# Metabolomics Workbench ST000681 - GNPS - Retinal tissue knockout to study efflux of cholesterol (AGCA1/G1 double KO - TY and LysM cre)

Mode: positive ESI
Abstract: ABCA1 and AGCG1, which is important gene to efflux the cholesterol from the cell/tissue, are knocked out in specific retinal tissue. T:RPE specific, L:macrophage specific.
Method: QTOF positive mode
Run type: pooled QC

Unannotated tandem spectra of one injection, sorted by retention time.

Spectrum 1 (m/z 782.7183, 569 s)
184.0724 73
491.3407 22
492.3415 31
551.5031 29
743.6186 999
744.6219 84
744.6562 30
762.6335 33
768.6680 171
779.6063 125
779.6874 998
782.7125 98

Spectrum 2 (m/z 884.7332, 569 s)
573.4883 257
575.5040 438
577.5203 43
601.5194 37
625.5198 31
743.6185 43
779.6908 53
782.5810 34
808.5900 31
808.7098 137
867.7134 152
869.7000 999
884.7425 994

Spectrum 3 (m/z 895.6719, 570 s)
573.4896 366
575.5043 569
577.5228 52
578.5259 47
601.5197 54
604.5361 24
613.4847 46
625.5137 30
639.5009 30
779.6897 24
808.7267 33
860.7764 40
867.7056 184
869.7048 565
878.7833 29
884.7480 999
892.8851 28

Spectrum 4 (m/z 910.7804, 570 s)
597.4841 31
599.5032 999
601.5176 135
613.4813 75
869.6932 26
884.7438 57
893.7238 259
895.7327 724
905.6733 40
905.7814 420

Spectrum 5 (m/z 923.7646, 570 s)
569.4570 22
577.5184 27
595.4752 23
597.4844 11
599.5039 177
601.5196 77
603.5347 46
613.4821 32
615.4969 97
617.5172 48
623.4999 9
641.5192 16
879.7444 49
893.7208 49
895.7296 63
897.7475 149
905.7737 18
905.8135 10
910.7535 188
914.6907 26
914.7745 402
923.7673 999

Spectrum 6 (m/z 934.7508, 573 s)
623.5032 62
625.5176 20
845.6599 380
917.7231 28
931.8055 999

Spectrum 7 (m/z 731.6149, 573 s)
425.3631 22
439.3786 107
453.3928 445
467.4114 347
481.4233 305
495.4438 89
509.4557 317
523.4752 77
537.4855 256
551.5037 69
726.6630 999
731.6201 731

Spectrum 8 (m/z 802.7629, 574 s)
161.1308 37
264.2656 64
481.4257 20
491.4126 100
493.4216 238
501.3937 181
502.4984 54
503.4101 50
505.4217 53
507.4434 25
517.4286 34
519.4417 70
520.5095 25
522.5254 28
527.4088 282
529.4173 34
545.4600 76
547.4718 67
573.4874 125
575.5037 41
577.5194 807
578.5184 55
579.5234 92
601.5168 285
784.7563 330
785.6710 21
790.6979 152
800.6796 999

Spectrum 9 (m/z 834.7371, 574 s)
59.0619 23
88.1131 72
264.2686 20
491.4097 21
493.4246 36
502.4983 26
521.4553 25
523.4722 577
527.4099 41
547.4655 43
549.4926 69
551.5050 25
573.4911 29
575.5015 172
577.5193 295
578.5232 21
579.5231 40
601.5192 94
603.5331 75
784.7556 147
800.6836 242
802.6907 561
805.5540 23
805.5858 34
805.6147 65
805.6980 999
817.6943 111

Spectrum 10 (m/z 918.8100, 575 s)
261.2221 42
337.2747 27
571.4724 22
595.4744 67
596.4763 26
597.4860 187
598.4937 56
599.5008 174
601.5171 137
603.5330 193
604.5396 41
605.5469 157
615.4950 44
617.5145 227
618.5163 66
619.5242 233
620.5264 23
621.4875 109
622.4930 28
623.5016 58
840.7074 81
865.7662 41
881.7623 36
883.7767 591
899.7396 122
901.7497 134
916.7476 999

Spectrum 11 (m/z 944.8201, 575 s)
597.4885 39
598.5000 32
599.5013 115
601.5181 58
603.5339 55
604.5377 22
605.5496 114
606.5517 31
607.5566 33
617.5156 44
618.5197 35
619.5255 79
621.5262 24
623.5036 22
627.5330 26
865.7702 25
883.7750 333
901.7146 22
901.7702 46
909.7917 252
916.7448 113
918.7661 999
944.8109 310

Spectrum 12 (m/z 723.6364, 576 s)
59.0630 86
161.1327 28
215.1776 20
243.2131 26
279.2348 27
297.2431 114
369.3530 999
665.4693 21
665.5870 79
682.6145 220
723.6334 735

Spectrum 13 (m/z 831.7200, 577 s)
59.0631 128
184.0742 17
795.6476 246
798.6566 111
811.6238 494
811.7620 24
831.7203 999

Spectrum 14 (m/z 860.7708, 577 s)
88.1130 37
313.2744 21
547.4728 32
549.4885 999
573.4867 41
575.5043 159
577.5192 82
587.4675 35
601.5147 54
603.5337 32
795.6505 42
798.6575 27
811.6163 115
831.6375 27
831.7208 436
843.7085 210

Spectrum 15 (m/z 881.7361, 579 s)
866.7214 114
871.6825 999
881.7379 233

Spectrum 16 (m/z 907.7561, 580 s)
59.0619 34
337.2718 27
571.4679 46
573.4861 66
577.5141 70
593.5080 81
595.4707 225
597.4882 363
599.5005 119
619.5220 111
621.4874 32
875.7087 174
892.7383 999
907.7593 575

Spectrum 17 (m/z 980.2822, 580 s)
429.0859 32
503.1113 28
577.5224 22
595.4724 43
597.4843 72
599.5060 22
619.5301 31
822.6799 32
848.6779 36
875.7156 55
892.7308 368
907.7577 536
933.6351 27
933.6781 63
933.8002 999
980.2807 327

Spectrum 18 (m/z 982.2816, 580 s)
299.0615 41
355.0681 48
359.0260 21
429.0883 58
503.1078 56
595.4637 37
597.4857 39
822.6708 27
848.6739 21
875.7154 31
892.7380 243
897.7041 25
898.6862 23
907.7584 346
933.6759 52
933.7875 999
980.2786 463
980.6016 33
980.6627 26
980.7271 30
982.2708 399

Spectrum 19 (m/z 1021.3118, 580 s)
239.0901 37
299.0566 57
355.0667 58
429.0803 97
503.1045 61
504.1158 29
595.4690 37
597.4913 32
619.5339 30
821.6712 34
822.6736 47
848.6641 28
848.6981 36
875.7064 38
892.7352 246
892.7897 45
897.7016 126
898.6924 36
907.6661 53
907.7153 68
907.7678 287
907.8314 58
933.6195 34
933.6782 62
933.7839 999
980.2755 398
980.7614 29
980.8048 62
982.2712 649
982.5923 36
982.6422 61
982.6855 48
982.7491 40
982.7971 59
982.8319 38
1021.2997 209

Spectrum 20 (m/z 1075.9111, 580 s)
184.0719 160
299.0633 17
355.0614 22
429.0807 26
431.0971 17
597.4784 40
821.6779 19
822.6497 17
822.6838 18
848.6562 16
848.6934 28
892.6906 26
892.7314 107
897.6644 21
897.7167 53
898.6970 15
907.7480 140
907.8068 32
907.8430 25
933.6367 19
933.7942 613
980.2789 233
980.6050 23
980.6508 20
980.6986 19
980.8115 67
982.2726 310
982.3384 20
982.6771 50
982.8115 48
986.8228 16
1021.3020 180
1021.6600 24
1021.7271 182
1021.8553 42
1075.9163 999

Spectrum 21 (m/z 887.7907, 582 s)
575.5023 500
576.5068 999
577.5185 88
578.5203 185
604.5378 28
614.4859 45
847.6794 866
852.7184 37
863.6575 400
870.7272 369

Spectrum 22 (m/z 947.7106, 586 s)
573.4924 14
575.5034 378
577.5198 336
599.5023 24
601.5190 15
603.5370 17
613.4832 25
851.7142 19
869.7203 147
873.6907 157
880.7344 79
883.7486 269
886.6698 31
886.7520 660
947.7164 999

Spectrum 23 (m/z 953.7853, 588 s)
577.5178 52
601.5173 28
627.5360 125
921.7503 49
923.7101 757
938.8027 999
953.7966 658

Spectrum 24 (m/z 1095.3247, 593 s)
59.0632 34
575.5067 79
653.5511 87
850.6998 70
900.7165 311
935.6754 47
935.7817 718
947.7592 27
964.6232 25
964.6799 32
964.7182 39
964.8267 999
965.6971 82
1095.3163 612

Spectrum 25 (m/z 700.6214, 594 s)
55.0208 52
115.0237 161
133.0846 40
143.0149 597
161.0267 170
261.8694 75
413.2993 249
413.3109 174
602.5165 200
683.6060 999
683.6579 91
700.6183 350

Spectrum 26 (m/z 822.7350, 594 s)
481.4257 330
493.4282 72
495.4421 124
507.4427 300
509.4584 112
521.4575 287
523.4694 47
535.4727 213
537.4891 73
549.4857 81
563.5045 278
577.5187 106
591.5343 56
754.6907 55
780.7111 999
822.7383 400

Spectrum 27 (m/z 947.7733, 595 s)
337.2743 41
339.2912 29
597.4904 36
598.4930 20
599.5059 173
600.5071 57
601.5153 25
623.5053 297
624.5105 26
625.5153 169
626.5172 42
645.4917 36
647.5061 72
649.5195 83
650.5204 106
652.5410 26
927.7487 100
930.7601 132
944.7751 999

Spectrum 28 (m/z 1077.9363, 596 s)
184.0733 119
599.5043 33
600.5090 46
623.5052 24
625.5141 36
626.5219 25
649.5208 43
650.5238 82
652.5400 24
930.7678 92
944.7728 164
947.7906 999
1077.9333 708

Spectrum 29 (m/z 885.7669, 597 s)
59.0628 76
197.0808 57
237.1130 6
845.6764 9
863.6914 84
868.7385 5
875.7114 186
880.7272 226
885.7570 999

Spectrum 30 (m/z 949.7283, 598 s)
577.5186 14
601.5189 40
603.5358 664
615.4988 32
897.7542 123
914.7919 582
932.7742 21
949.7350 999

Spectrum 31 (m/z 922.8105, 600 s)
201.1634 36
203.1783 38
269.2272 42
285.2227 38
287.2358 52
311.2393 42
313.2660 46
337.2741 103
339.2885 114
573.4875 164
574.4882 83
575.5029 616
576.5066 316
577.5092 277
597.4911 43
599.5042 683
600.5065 273
601.5162 843
602.5217 254
603.5224 277
621.4880 279
622.4927 108
623.5010 540
624.5078 185
625.5145 443
626.5213 96
627.5278 119
647.5047 159
648.5002 77
649.5132 190
651.5234 42
887.7353 37
903.7447 278
905.7519 510
919.8375 57
920.7726 999

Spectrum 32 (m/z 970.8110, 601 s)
203.1809 35
269.2264 37
311.2376 48
313.2595 42
339.2884 104
623.5012 291
625.5168 861
647.5026 42
649.5178 481
651.5352 50
671.4974 125
673.5143 45
697.5148 132
876.7108 174
901.7242 119
902.7138 44
903.7308 69
925.7231 330
937.7972 847
952.7420 999
953.7576 286
961.6750 100
961.8004 825
967.6850 34

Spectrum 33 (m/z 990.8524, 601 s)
88.1130 40
339.2890 22
623.5015 68
625.5150 225
649.5203 120
671.5011 28
697.5165 28
937.7968 51
952.7421 68
953.7582 54
961.7952 57
970.7884 999
990.8446 307

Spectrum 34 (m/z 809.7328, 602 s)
59.0628 30
183.1740 28
211.2059 33
239.2386 38
265.2520 43
493.4243 60
495.4422 843
521.4573 999
523.4727 352
549.4891 743
551.5040 123
577.5210 731
605.5523 36
794.7309 27
809.7345 229

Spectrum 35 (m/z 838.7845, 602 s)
59.0626 20
88.1130 140
523.4654 22
533.4559 63
535.4715 192
537.4867 120
547.4759 52
549.4795 24
551.5026 71
559.4713 140
561.4838 100
573.4904 144
575.5019 198
577.5258 21
579.5300 43
581.4570 27
587.4928 32
587.5167 28
589.5224 20
815.7207 65
832.7379 999
832.8214 24
838.7904 299

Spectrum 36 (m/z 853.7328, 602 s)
535.4702 44
537.4923 27
549.4838 29
551.5009 38
559.4730 34
561.4919 25
573.4897 43
575.5007 61
577.5188 20
579.5383 28
597.4894 51
832.7415 278
837.7021 744
838.7038 884
853.7275 999

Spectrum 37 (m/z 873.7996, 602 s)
261.2195 36
313.2723 35
549.4856 52
550.4920 128
551.4981 204
552.4987 138
572.4781 47
573.4838 148
574.4890 195
575.4995 360
576.5042 515
577.5115 406
578.5130 349
579.5240 98
580.5336 66
597.4877 78
598.4924 142
599.4962 363
600.4999 388
601.5087 106
602.5156 108
603.5274 44
604.5316 43
832.7391 145
837.7009 411
838.7094 524
853.7302 999
856.7405 672
870.9833 53

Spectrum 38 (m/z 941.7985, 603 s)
88.1131 461
89.0721 39
89.1164 42
549.4858 36
551.5048 47
577.5182 30
599.5009 31
603.5349 79
604.5363 25
605.5499 26
625.5239 112
626.5246 36
627.5410 65
628.5438 30
629.5543 152
630.5588 63
631.5661 34
636.6371 22
875.7101 32
901.7297 999
913.7371 593
923.7578 41
924.7753 57

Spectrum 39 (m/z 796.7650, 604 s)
467.4090 26
493.4251 27
494.4245 84
495.4380 325
496.4431 727
497.4462 661
521.4558 249
522.4590 843
523.4634 999
524.4734 277
525.4765 290
549.4855 107
550.4910 416
551.4948 572
552.5040 93
553.5090 112
577.5146 89
578.5222 418
579.5258 658
606.5530 38
607.5480 83
779.7003 59
794.1913 36

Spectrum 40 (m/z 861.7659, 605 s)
59.0629 106
261.2197 7
337.2740 8
339.2909 12
537.4895 10
559.4742 76
561.4895 190
562.4893 9
563.5046 106
564.5025 9
571.4779 8
573.4872 41
575.5025 22
577.5174 11
585.4895 48
587.4992 23
599.5052 126
601.5200 106
602.5143 8
603.5278 11
823.7228 12
841.7308 54
844.7404 9
858.7577 328
861.7663 999
